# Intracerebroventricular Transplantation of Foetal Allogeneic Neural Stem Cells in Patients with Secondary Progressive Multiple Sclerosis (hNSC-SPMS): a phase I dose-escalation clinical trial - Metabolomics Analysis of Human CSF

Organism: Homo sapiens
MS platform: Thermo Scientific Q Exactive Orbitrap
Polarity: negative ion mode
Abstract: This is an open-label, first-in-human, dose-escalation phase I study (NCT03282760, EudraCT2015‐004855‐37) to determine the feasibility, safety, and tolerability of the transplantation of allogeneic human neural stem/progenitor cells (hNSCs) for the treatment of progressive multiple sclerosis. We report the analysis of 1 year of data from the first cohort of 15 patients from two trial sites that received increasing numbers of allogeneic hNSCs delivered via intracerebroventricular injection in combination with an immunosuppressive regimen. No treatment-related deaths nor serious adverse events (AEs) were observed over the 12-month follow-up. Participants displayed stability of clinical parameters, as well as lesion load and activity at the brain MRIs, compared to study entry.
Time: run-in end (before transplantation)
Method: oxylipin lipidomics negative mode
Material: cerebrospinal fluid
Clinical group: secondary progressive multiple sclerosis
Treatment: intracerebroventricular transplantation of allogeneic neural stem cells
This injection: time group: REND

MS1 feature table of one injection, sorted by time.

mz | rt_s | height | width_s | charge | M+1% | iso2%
225.8972 | 63 | 4.5e4 | 70 | - | - | -
307.9479 | 63 | 3.0e4 | 43 | - | - | -
345.8722 | 63 | 2.4e4 | 4 | - | - | -
158.0815 | 63 | 6.0e4 | 7 | - | - | -
200.9487 | 63 | 5.7e4 | 35 | - | - | -
211.1086 | 63 | 2.6e4 | 6 | - | - | -
327.9744 | 63 | 2.5e4 | 9 | - | - | -
186.8991 | 63 | 2.2e4 | 3 | - | - | -
660.0010 | 64 | 2.7e4 | 8 | - | - | -
217.8656 | 64 | 3.1e4 | 11 | - | - | -
271.9217 | 64 | 2.3e4 | 6 | - | - | -
240.0641 | 64 | 3.6e4 | 48 | - | - | -
122.0713 | 64 | 2.7e4 | 23 | - | - | -
168.0659 | 64 | 2.2e4 | 9 | - | - | -
188.9858 | 65 | 6.7e4 | 5 | - | - | -
125.0597 | 65 | 2.5e4 | 5 | - | - | -
225.0013 | 65 | 2.3e4 | 6 | - | - | -
181.0613 | 65 | 2.3e4 | 12 | - | - | -
175.0137 | 65 | 7.9e4 | 4 | - | - | -
229.0690 | 65 | 7.4e4 | 4 | - | - | -
383.9766 | 65 | 3.6e4 | 3 | - | - | -
361.9949 | 65 | 3.3e4 | 3 | - | - | -
206.9514 | 65 | 3.3e4 | 3 | - | - | -
177.0108 | 65 | 2.8e4 | 2 | - | - | -
218.1045 | 65 | 2.4e4 | 12 | - | - | -
185.0426 | 66 | 1.0e5 | 4 | - | - | -
585.9819 | 66 | 6.0e4 | 34 | - | - | -
186.8556 | 66 | 3.8e4 | 44 | - | - | -
247.0139 | 66 | 3.3e4 | 3 | - | - | -
166.0866 | 66 | 2.6e4 | 8 | - | - | -
259.9991 | 66 | 2.4e4 | 2 | - | - | -
596.0107 | 66 | 2.8e4 | 6 | - | - | -
204.0888 | 66 | 2.6e4 | 10 | - | - | -
229.1444 | 66 | 2.4e4 | 16 | - | - | -
204.9931 | 66 | 2.3e4 | 5 | - | - | -
271.2283 | 66 | 2.2e4 | 16 | - | - | -
236.1041 | 66 | 4.5e4 | 64 | - | - | -
209.1293 | 67 | 2.4e4 | 2 | - | - | -
137.0458 | 67 | 2.4e4 | 7 | - | - | -
241.0632 | 67 | 2.4e4 | 4 | - | - | -
210.9500 | 67 | 2.4e4 | 5 | - | - | -
274.1314 | 67 | 2.1e4 | 3 | - | - | -
172.9906 | 67 | 6.5e4 | 7 | - | - | -
232.1203 | 67 | 2.6e4 | 20 | - | - | -
251.1152 | 67 | 2.5e4 | 8 | - | - | -
310.8548 | 67 | 2.1e4 | 2 | - | - | -
129.0449 | 67 | 2.1e4 | 5 | - | - | -
183.0667 | 68 | 2.7e4 | 21 | - | - | -
179.0708 | 68 | 2.5e4 | 6 | - | - | -
122.0600 | 68 | 2.1e4 | 4 | - | - | -
280.9113 | 68 | 2.1e4 | 4 | - | - | -
120.0192 | 68 | 3.5e4 | 15 | - | - | -
228.0890 | 68 | 2.6e4 | 6 | - | - | -
190.0618 | 68 | 2.5e4 | 11 | - | - | -
172.0510 | 68 | 2.5e4 | 6 | - | - | -
117.0447 | 68 | 2.2e4 | 10 | - | - | -
227.0935 | 68 | 2.1e4 | 15 | - | - | -
138.9059 | 68 | 3.1e4 | 30 | - | - | -
168.8356 | 68 | 2.6e4 | 12 | - | - | -
237.0993 | 69 | 2.5e4 | 17 | - | - | -
263.1041 | 69 | 1.1e5 | 5 | - | - | -
143.0453 | 69 | 1.1e5 | 74 | - | - | -
124.0393 | 69 | 6.1e4 | 66 | - | - | -
191.0566 | 69 | 2.7e4 | 4 | - | - | -
151.0698 | 69 | 2.5e4 | 28 | - | - | -
202.0982 | 70 | 5.8e4 | 66 | - | - | -
244.9977 | 70 | 3.4e4 | 4 | - | - | -
190.0730 | 70 | 2.8e4 | 10 | - | - | -
212.0020 | 70 | 2.8e4 | 4 | - | - | -
198.0781 | 70 | 2.7e4 | 14 | - | - | -
214.0734 | 70 | 2.1e4 | 3 | - | - | -
158.8923 | 70 | 4.0e4 | 148 | - | - | -
213.0774 | 70 | 2.8e4 | 15 | - | - | -
176.0460 | 70 | 2.4e4 | 10 | - | - | -
256.1207 | 70 | 2.3e4 | 8 | - | - | -
196.0724 | 70 | 2.2e4 | 7 | - | - | -
154.9465 | 70 | 2.1e4 | 3 | - | - | -
125.8991 | 70 | 2.7e4 | 36 | - | - | -
108.0555 | 70 | 2.2e4 | 6 | - | - | -
195.0884 | 71 | 2.4e4 | 11 | - | - | -
254.9269 | 71 | 2.2e4 | 3 | - | - | -
150.9820 | 71 | 4.6e4 | 50 | - | - | -
241.0632 | 71 | 2.3e4 | 7 | - | - | -
238.1198 | 71 | 2.3e4 | 4 | - | - | -
161.8933 | 72 | 4.1e4 | 148 | - | - | -
406.8647 | 72 | 2.3e4 | 18 | - | - | -
174.0772 | 72 | 2.2e4 | 6 | - | - | -
297.9011 | 72 | 3.2e4 | 65 | - | - | -
242.1047 | 72 | 2.3e4 | 4 | - | - | -
197.9020 | 72 | 5.1e4 | 59 | - | - | -
226.0068 | 72 | 5.0e4 | 6 | - | - | -
125.8980 | 72 | 2.9e4 | 40 | - | - | -
178.9932 | 72 | 2.2e4 | 11 | - | - | -
118.9651 | 72 | 2.1e4 | 8 | - | - | -
225.0075 | 73 | 2.7e5 | 6 | - | - | -
164.9563 | 73 | 5.3e4 | 77 | - | - | -
326.9037 | 73 | 2.8e4 | 30 | - | - | -
187.0138 | 73 | 2.8e4 | 10 | - | - | -
227.0040 | 73 | 2.8e4 | 4 | - | - | -
187.9412 | 73 | 2.4e4 | 6 | - | - | -
197.0427 | 73 | 4.7e4 | 12 | - | - | -
345.8721 | 74 | 3.0e4 | 24 | - | - | -
241.0695 | 74 | 2.9e4 | 8 | - | - | -
258.9162 | 74 | 2.9e4 | 100 | - | - | -
178.0505 | 74 | 2.8e4 | 2 | - | - | -
170.0816 | 74 | 2.5e4 | 35 | - | - | -
223.1087 | 74 | 2.3e4 | 2 | - | - | -
183.1133 | 74 | 5.6e4 | 70 | - | - | -
152.8941 | 74 | 3.4e4 | 49 | - | - | -
196.8847 | 74 | 2.9e4 | 67 | - | - | -
200.0935 | 74 | 2.2e4 | 5 | - | - | -
204.0888 | 74 | 2.1e4 | 3 | - | - | -
198.9360 | 75 | 3.0e4 | 59 | - | - | -
194.9239 | 75 | 2.4e4 | 20 | - | - | -
192.1138 | 76 | 4.2e4 | 64 | - | - | -
231.9315 | 76 | 3.6e4 | 146 | - | - | -
256.1305 | 76 | 2.8e4 | 34 | - | - | -
657.1584 | 76 | 2.3e4 | 3 | - | - | -
154.9953 | 76 | 2.3e4 | 9 | - | - | -
159.8778 | 76 | 2.6e4 | 16 | - | - | -
114.0742 | 76 | 2.1e4 | 8 | - | - | -
215.8684 | 77 | 3.3e4 | 16 | - | - | -
329.9008 | 77 | 3.3e4 | 49 | - | - | -
217.8656 | 77 | 3.1e4 | 13 | - | - | -
261.9145 | 77 | 2.4e4 | 69 | - | - | -
175.9589 | 77 | 2.3e4 | 7 | - | - | -
187.8731 | 77 | 2.3e4 | 13 | - | - | -
204.9931 | 78 | 2.6e4 | 32 | - | - | -
169.9068 | 78 | 2.1e4 | 3 | - | - | -
146.9225 | 78 | 6.8e4 | 25 | - | - | -
105.9346 | 78 | 2.7e4 | 26 | - | - | -
156.9985 | 78 | 2.6e4 | 29 | - | - | -
199.1084 | 78 | 2.4e4 | 8 | - | - | -
131.0703 | 79 | 1.2e5 | 45 | - | - | -
209.8335 | 79 | 2.7e4 | 15 | - | - | -
182.9208 | 79 | 2.1e4 | 8 | - | - | -
346.8803 | 79 | 2.1e4 | 15 | - | - | -
116.0342 | 79 | 2.1e4 | 11 | - | - | -
141.9116 | 80 | 2.1e4 | 9 | - | - | -
139.0158 | 80 | 2.4e4 | 6 | - | - | -
210.9499 | 80 | 2.2e4 | 7 | - | - | -
241.0632 | 80 | 2.1e4 | 3 | - | - | -
303.9891 | 80 | 6.8e4 | 37 | - | - | -
140.0707 | 81 | 1.3e5 | 82 | - | - | -
586.9823 | 81 | 2.4e4 | 13 | - | - | -
252.1357 | 81 | 2.1e4 | 4 | - | - | -
206.9724 | 81 | 5.5e4 | 68 | - | - | -
283.9299 | 81 | 2.2e4 | 9 | - | - | -
255.1353 | 82 | 3.6e4 | 65 | - | - | -
189.0076 | 82 | 2.8e4 | 24 | - | - | -
365.8883 | 82 | 2.7e4 | 26 | - | - | -
146.9224 | 83 | 6.7e4 | 2 | - | - | -
141.0548 | 83 | 2.5e4 | 20 | - | - | -
229.1444 | 83 | 2.4e4 | 11 | - | - | -
502.8474 | 83 | 2.3e4 | 17 | - | - | -
144.9584 | 83 | 8.8e4 | 130 | - | - | -
179.0709 | 83 | 2.2e4 | 9 | - | - | -
131.0355 | 83 | 9.1e4 | 2 | - | - | -
131.0605 | 83 | 4.2e4 | 67 | - | - | -
182.0817 | 83 | 3.8e4 | 79 | - | - | -
229.8742 | 83 | 3.6e4 | 69 | - | - | -
140.0819 | 83 | 3.0e4 | 66 | - | - | -
129.8661 | 83 | 2.5e4 | 13 | - | - | -
205.9356 | 83 | 2.4e4 | 9 | - | - | -
239.1402 | 83 | 2.2e4 | 16 | - | - | -
108.0443 | 84 | 6.5e4 | 73 | - | - | -
222.1247 | 84 | 4.4e4 | 69 | - | - | -
297.8275 | 84 | 2.5e4 | 12 | - | - | -
225.0015 | 84 | 2.3e4 | 15 | - | - | -
169.0975 | 84 | 7.1e4 | 72 | - | - | -
241.1195 | 84 | 4.1e4 | 68 | - | - | -
176.9979 | 84 | 3.1e4 | 48 | - | - | -
141.8671 | 84 | 2.4e4 | 9 | - | - | -
150.9147 | 84 | 2.4e4 | 13 | - | - | -
213.1131 | 84 | 2.3e4 | 25 | - | - | -
406.8646 | 84 | 2.2e4 | 4 | - | - | -
657.1589 | 84 | 2.2e4 | 4 | - | - | -
188.8996 | 84 | 2.1e4 | 11 | - | - | -
113.0708 | 85 | 3.2e5 | 141 | - | - | -
190.9279 | 85 | 2.5e5 | 143 | - | - | -
181.0977 | 85 | 7.5e4 | 74 | - | - | -
114.9351 | 85 | 5.2e4 | 61 | - | - | -
191.0821 | 85 | 3.5e4 | 62 | - | - | -
241.8922 | 85 | 3.4e4 | 55 | - | - | -
207.1136 | 85 | 3.4e4 | 73 | - | - | -
210.1245 | 85 | 3.1e4 | 64 | - | - | -
209.1292 | 85 | 3.0e4 | 44 | - | - | -
252.9969 | 85 | 2.2e4 | 3 | - | - | -
596.0105 | 85 | 3.6e4 | 124 | - | - | -
132.0656 | 85 | 2.8e4 | 42 | - | - | -
134.9869 | 85 | 2.4e4 | 17 | - | - | -
146.9377 | 85 | 3.3e5 | 143 | - | - | -
218.9471 | 85 | 2.6e4 | 15 | - | - | -
257.1760 | 85 | 2.2e4 | 18 | - | - | -
178.9772 | 86 | 2.1e5 | 69 | - | - | -
152.9777 | 86 | 6.5e4 | 70 | - | - | -
181.8969 | 86 | 5.1e4 | 70 | - | - | -
166.0866 | 86 | 2.8e4 | 41 | - | - | -
114.0742 | 86 | 2.4e4 | 7 | - | - | -
199.1084 | 86 | 2.4e4 | 13 | - | - | -
